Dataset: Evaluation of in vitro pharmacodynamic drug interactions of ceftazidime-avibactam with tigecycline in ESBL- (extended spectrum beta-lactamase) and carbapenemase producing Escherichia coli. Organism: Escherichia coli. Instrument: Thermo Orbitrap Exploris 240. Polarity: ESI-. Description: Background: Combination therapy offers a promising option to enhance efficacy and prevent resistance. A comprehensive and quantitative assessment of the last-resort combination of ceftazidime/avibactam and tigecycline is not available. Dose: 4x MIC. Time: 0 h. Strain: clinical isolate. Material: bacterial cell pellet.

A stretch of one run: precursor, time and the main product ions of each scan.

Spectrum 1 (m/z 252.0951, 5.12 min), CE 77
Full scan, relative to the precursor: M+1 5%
strong (>30%): 170.092 153.066
medium (5-30%): 227.179 228.012 72.010

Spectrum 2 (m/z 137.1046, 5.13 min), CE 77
strong (>30%): 137.105
weak (<5%): 90.096

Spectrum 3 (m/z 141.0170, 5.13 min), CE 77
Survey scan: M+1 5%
strong (>30%): 59.014

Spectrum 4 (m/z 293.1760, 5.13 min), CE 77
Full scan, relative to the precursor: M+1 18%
strong (>30%): 221.155 236.105 220.147
medium (5-30%): 192.116
weak (<5%): 293.180 71.014 223.034

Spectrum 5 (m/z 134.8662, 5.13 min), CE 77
strong (>30%): 134.866
weak (<5%): 65.000 74.004

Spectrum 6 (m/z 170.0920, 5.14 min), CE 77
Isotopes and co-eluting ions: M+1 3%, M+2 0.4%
strong (>30%): 153.066 170.092 72.009
medium (5-30%): 97.076
weak (<5%): 109.076

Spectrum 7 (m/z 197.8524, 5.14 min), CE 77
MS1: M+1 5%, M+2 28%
strong (>30%): 61.988
weak (<5%): 197.852 45.993 130.088 144.066

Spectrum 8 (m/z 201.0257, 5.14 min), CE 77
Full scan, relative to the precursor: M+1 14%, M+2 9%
strong (>30%): 59.014
medium (5-30%): 61.989 157.036 201.027
weak (<5%): 158.123 151.952 90.038 75.908

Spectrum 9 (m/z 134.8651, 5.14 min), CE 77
strong (>30%): 134.866
weak (<5%): 58.755 65.450 41.388 85.179

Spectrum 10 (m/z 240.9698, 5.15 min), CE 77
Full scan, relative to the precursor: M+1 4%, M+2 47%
strong (>30%): 59.014
weak (<5%): 94.092

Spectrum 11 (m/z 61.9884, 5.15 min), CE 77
strong (>30%): 61.988
medium (5-30%): 45.994

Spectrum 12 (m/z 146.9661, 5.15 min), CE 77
strong (>30%): 61.988
weak (<5%): 45.994

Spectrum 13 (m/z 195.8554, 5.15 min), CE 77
strong (>30%): 61.988
weak (<5%): 45.994 163.018 195.856 181.868

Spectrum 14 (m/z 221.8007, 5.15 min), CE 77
strong (>30%): 123.902 61.988
medium (5-30%): 221.801

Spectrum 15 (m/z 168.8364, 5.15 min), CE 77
strong (>30%): 168.836
medium (5-30%): 152.062 89.922

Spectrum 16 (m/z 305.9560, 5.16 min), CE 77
strong (>30%): 130.088 170.092 137.105 72.009 153.066
medium (5-30%): 74.054

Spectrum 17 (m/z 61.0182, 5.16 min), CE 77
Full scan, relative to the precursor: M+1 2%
strong (>30%): 61.018

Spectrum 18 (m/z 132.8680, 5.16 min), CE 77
strong (>30%): 132.868
weak (<5%): 111.897 49.033

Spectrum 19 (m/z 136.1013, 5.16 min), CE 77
strong (>30%): 136.101
weak (<5%): 40.121 41.885 93.208 45.882 56.062 133.585 64.703 94.763

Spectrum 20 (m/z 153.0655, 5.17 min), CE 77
strong (>30%): 153.067 41.999 94.055 73.923 109.030

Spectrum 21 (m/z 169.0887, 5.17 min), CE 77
strong (>30%): 152.062 169.089 72.009

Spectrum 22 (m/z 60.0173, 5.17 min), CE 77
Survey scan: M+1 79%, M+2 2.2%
strong (>30%): 60.017

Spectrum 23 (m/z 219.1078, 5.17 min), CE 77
strong (>30%): 137.105
medium (5-30%): 59.014
weak (<5%): 107.679 94.816 117.169

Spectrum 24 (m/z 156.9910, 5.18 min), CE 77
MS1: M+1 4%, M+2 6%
strong (>30%): 59.014
medium (5-30%): 112.923 71.885 137.841

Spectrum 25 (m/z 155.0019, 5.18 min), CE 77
strong (>30%): 44.836 139.268 140.399 94.569 104.867 74.551 127.075

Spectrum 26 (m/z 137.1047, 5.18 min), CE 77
strong (>30%): 137.105
weak (<5%): 90.096 46.002

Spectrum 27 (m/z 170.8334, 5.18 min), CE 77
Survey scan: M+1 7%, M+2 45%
strong (>30%): 170.834
medium (5-30%): 154.070
weak (<5%): 168.762 61.541 42.787 42.902

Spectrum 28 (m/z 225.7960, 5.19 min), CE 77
strong (>30%): 125.900
medium (5-30%): 127.897 123.902 225.797 61.988 144.109
weak (<5%): 198.842

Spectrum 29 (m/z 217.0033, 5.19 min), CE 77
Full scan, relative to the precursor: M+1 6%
strong (>30%): 59.014
medium (5-30%): 174.993 70.072 53.049

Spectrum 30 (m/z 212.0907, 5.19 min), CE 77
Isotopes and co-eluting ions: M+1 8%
strong (>30%): 130.087
medium (5-30%): 111.910
weak (<5%): 133.167 89.209

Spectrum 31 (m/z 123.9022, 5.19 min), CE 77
strong (>30%): 123.902
medium (5-30%): 82.041 62.020
weak (<5%): 109.895

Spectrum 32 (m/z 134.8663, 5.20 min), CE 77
strong (>30%): 134.866
weak (<5%): 60.937 49.077

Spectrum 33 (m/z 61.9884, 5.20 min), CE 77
strong (>30%): 61.988
medium (5-30%): 45.994

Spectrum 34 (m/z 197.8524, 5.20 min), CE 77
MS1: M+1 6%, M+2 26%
strong (>30%): 61.988
weak (<5%): 197.852 45.993 130.087

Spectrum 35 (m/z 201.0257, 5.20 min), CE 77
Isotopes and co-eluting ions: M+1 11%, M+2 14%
strong (>30%): 59.014
medium (5-30%): 61.989 157.036
weak (<5%): 201.026

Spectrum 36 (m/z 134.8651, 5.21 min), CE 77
strong (>30%): 134.866
weak (<5%): 47.945

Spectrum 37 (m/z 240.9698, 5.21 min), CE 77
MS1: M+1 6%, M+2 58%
strong (>30%): 59.014
weak (<5%): 58.403 147.338 74.687

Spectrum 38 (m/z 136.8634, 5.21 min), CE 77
strong (>30%): 136.863 90.096
medium (5-30%): 46.002

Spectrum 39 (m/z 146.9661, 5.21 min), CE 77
strong (>30%): 61.988
weak (<5%): 45.994

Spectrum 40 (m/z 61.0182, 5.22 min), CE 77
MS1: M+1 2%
strong (>30%): 61.018

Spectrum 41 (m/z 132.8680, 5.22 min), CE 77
strong (>30%): 132.868
weak (<5%): 85.878 108.196 41.762 80.134 83.887

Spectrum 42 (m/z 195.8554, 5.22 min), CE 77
strong (>30%): 61.988
medium (5-30%): 45.994
weak (<5%): 108.383 154.123 76.735

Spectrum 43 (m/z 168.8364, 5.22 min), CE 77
strong (>30%): 168.837 152.063
medium (5-30%): 76.091 65.938

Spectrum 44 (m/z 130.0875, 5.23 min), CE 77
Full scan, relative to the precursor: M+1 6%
strong (>30%): 130.088
weak (<5%): 84.082

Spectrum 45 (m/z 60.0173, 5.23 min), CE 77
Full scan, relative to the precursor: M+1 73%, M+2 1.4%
strong (>30%): 60.017

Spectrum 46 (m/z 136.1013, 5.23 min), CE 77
strong (>30%): 136.101
weak (<5%): 93.433 48.401 79.660 45.554

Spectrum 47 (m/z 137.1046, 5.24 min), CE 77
strong (>30%): 137.105
weak (<5%): 90.096

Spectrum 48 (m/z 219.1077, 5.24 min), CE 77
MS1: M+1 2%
strong (>30%): 137.105
medium (5-30%): 59.014
weak (<5%): 186.888 58.055 82.909

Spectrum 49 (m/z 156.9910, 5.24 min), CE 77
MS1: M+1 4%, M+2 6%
strong (>30%): 59.014
medium (5-30%): 112.923 73.422 54.135

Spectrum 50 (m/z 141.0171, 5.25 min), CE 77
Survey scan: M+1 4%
strong (>30%): 59.014

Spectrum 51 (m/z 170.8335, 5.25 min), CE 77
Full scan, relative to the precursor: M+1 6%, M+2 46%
strong (>30%): 170.834
medium (5-30%): 65.685 70.662 43.953 85.197

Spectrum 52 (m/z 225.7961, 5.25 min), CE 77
strong (>30%): 125.900 123.902
medium (5-30%): 127.897 225.796 172.982

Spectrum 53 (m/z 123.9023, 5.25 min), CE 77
strong (>30%): 123.902
weak (<5%): 73.476 61.962

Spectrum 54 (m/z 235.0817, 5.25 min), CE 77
strong (>30%): 137.105 59.014
medium (5-30%): 158.020 181.172

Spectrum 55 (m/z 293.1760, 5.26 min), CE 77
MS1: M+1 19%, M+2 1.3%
strong (>30%): 221.155 236.106 220.147
medium (5-30%): 192.116
weak (<5%): 193.160 71.014

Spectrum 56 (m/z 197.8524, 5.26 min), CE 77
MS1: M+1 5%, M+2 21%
strong (>30%): 61.988
medium (5-30%): 197.853
weak (<5%): 130.087

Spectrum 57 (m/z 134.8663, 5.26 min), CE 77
strong (>30%): 134.866
weak (<5%): 134.893 135.098

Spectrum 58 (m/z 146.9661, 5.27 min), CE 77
strong (>30%): 61.988
weak (<5%): 45.994

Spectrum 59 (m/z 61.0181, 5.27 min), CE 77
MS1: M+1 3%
strong (>30%): 61.018
weak (<5%): 54.074

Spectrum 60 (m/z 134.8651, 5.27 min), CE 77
strong (>30%): 134.866
weak (<5%): 96.920

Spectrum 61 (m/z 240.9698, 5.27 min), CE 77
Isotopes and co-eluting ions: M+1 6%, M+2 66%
strong (>30%): 59.014
weak (<5%): 55.892 198.071

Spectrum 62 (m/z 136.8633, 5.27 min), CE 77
strong (>30%): 136.863 90.095
medium (5-30%): 46.002

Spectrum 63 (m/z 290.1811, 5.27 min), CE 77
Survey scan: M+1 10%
strong (>30%): 137.105 130.088
medium (5-30%): 63.082 53.460 71.405 62.291 55.541 67.216 67.520 60.438 77.453 51.513 64.248

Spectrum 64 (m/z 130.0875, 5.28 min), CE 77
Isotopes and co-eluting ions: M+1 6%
strong (>30%): 130.088
weak (<5%): 84.082

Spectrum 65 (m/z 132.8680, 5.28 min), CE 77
strong (>30%): 132.868
weak (<5%): 54.914 127.062 103.084

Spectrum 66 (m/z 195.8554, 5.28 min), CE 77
strong (>30%): 61.988
weak (<5%): 45.994 195.856 51.028 165.065

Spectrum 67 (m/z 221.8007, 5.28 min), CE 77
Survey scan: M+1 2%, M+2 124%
strong (>30%): 123.902 61.988
medium (5-30%): 221.801
weak (<5%): 71.049

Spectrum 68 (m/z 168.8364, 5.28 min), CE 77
strong (>30%): 168.836
medium (5-30%): 152.062 132.113 118.031 58.060

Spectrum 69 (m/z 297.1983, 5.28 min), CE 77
strong (>30%): 137.105
medium (5-30%): 201.762 236.990 94.118 77.957 291.080

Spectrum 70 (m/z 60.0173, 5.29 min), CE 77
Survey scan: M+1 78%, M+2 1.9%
strong (>30%): 60.017

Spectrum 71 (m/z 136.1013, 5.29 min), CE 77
strong (>30%): 136.101
weak (<5%): 50.852 95.120 73.382 86.216 108.186 47.445

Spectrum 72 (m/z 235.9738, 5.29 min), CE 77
strong (>30%): 59.014
medium (5-30%): 192.115 52.425 136.565 164.564 74.361 103.161 177.764 105.732 115.557

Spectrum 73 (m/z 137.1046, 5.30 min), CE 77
strong (>30%): 137.105
weak (<5%): 90.096 46.002

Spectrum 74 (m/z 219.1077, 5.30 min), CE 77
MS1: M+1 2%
strong (>30%): 137.105
medium (5-30%): 59.014
weak (<5%): 141.209 195.477 94.322 181.069 62.732

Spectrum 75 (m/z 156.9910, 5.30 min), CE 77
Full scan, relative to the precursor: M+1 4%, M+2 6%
strong (>30%): 59.014
medium (5-30%): 112.922 58.015

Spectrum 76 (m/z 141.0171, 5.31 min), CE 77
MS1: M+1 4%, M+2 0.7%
strong (>30%): 59.014

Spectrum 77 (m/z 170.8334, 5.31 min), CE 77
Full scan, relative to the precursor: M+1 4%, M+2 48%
strong (>30%): 170.834
medium (5-30%): 154.070 78.931
weak (<5%): 56.074 52.071

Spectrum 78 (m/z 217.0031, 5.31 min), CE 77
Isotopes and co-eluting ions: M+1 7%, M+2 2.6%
strong (>30%): 59.014
medium (5-30%): 174.993 217.002 58.467 49.289 76.706 117.816 80.619
weak (<5%): 52.675 145.806

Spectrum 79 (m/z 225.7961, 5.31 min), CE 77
strong (>30%): 125.900
medium (5-30%): 123.902 127.898 225.796 61.989

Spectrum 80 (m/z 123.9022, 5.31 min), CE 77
strong (>30%): 123.902
medium (5-30%): 41.015
weak (<5%): 74.069

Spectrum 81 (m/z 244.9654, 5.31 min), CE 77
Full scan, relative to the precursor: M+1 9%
strong (>30%): 59.014
medium (5-30%): 198.831 61.989 237.846

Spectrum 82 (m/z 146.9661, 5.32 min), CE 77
strong (>30%): 61.988
weak (<5%): 45.994

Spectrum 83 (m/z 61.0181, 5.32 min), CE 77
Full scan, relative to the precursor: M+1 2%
strong (>30%): 61.018

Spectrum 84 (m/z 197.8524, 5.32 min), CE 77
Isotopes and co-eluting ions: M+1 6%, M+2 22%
strong (>30%): 61.988
weak (<5%): 197.853 45.994

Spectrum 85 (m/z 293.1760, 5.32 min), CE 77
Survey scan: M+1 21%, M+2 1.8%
strong (>30%): 221.155 220.147 236.105
medium (5-30%): 192.116 193.159 71.014
weak (<5%): 79.957 289.201 220.785 52.969

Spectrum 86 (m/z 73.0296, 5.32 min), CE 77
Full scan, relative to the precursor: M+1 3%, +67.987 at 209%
strong (>30%): 73.030
weak (<5%): 44.289

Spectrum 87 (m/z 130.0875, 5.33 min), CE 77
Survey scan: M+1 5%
strong (>30%): 130.088
weak (<5%): 84.082

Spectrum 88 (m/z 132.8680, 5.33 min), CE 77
strong (>30%): 132.868
weak (<5%): 85.048 51.932

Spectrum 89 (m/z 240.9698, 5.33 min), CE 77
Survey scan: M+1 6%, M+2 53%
strong (>30%): 59.014
weak (<5%): 56.850 56.459 61.729 55.709

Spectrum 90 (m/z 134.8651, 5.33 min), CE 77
strong (>30%): 134.866
weak (<5%): 134.894

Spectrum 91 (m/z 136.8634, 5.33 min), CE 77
strong (>30%): 136.863
medium (5-30%): 90.096 46.002
